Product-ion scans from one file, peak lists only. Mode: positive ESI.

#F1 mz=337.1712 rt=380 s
219.057=9|337.172=100

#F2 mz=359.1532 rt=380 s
337.171=100|338.175=22|359.153=72

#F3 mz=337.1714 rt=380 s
219.057=6|337.172=100

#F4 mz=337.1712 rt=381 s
219.057=10|337.172=100

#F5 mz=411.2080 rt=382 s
193.101=8|257.073=34|275.083=100

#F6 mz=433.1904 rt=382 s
297.065=100|433.191=91

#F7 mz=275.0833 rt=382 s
193.102=17|257.073=100|275.083=53

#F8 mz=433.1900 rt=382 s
297.065=100|433.190=65

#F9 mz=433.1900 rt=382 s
297.065=100|433.190=86

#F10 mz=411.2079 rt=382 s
275.083=100|276.086=15|411.208=32

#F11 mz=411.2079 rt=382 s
257.073=39|275.083=100

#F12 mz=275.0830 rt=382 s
193.101=15|257.073=100|275.083=54

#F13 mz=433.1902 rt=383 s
297.065=100|433.190=66

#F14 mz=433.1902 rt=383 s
297.065=100|433.190=83

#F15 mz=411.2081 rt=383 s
193.101=8|257.073=39|275.083=100

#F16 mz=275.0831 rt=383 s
133.065=9|193.101=17|257.073=100|275.083=57

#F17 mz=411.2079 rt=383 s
193.101=8|257.073=35|275.083=100

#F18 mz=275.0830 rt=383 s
193.101=17|257.073=100|275.083=60

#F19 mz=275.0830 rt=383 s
193.101=16|257.072=100|275.083=56

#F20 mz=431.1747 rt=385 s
295.050=100|431.175=36

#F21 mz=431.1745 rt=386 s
295.050=100|431.175=34

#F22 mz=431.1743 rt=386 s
295.049=100|431.175=35

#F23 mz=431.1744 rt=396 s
295.050=100|313.060=4|336.076=3|431.175=36

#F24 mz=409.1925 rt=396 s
191.086=2|213.031=3|273.068=100|409.193=49

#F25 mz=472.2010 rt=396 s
295.049=100|431.175=93|449.185=14|472.200=7

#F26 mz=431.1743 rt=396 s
409.193=100|410.196=26|411.198=4|431.174=62

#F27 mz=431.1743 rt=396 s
295.050=100|313.060=4|336.076=3|431.175=34

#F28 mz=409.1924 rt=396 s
191.086=2|213.031=2|273.068=100|409.193=53

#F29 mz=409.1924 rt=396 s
273.067=100|409.192=58

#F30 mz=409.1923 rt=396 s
213.031=2|273.068=100|409.192=47

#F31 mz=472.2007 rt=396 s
295.049=100|431.174=88|449.185=14

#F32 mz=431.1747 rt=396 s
295.050=100|313.060=4|336.076=3|431.175=36

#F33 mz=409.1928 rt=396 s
191.086=2|213.031=2|273.068=100|409.193=48

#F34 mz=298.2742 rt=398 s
62.060=100|298.275=56

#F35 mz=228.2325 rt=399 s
88.076=7|228.233=100

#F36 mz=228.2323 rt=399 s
228.232=100

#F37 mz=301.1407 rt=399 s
228.232=37|301.141=100

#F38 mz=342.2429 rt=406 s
342.243=100

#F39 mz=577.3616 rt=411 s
323.126=2|351.120=18|396.178=13|441.236=33|577.362=100

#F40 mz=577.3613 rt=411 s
323.125=2|351.120=22|396.178=15|441.236=35|577.361=100
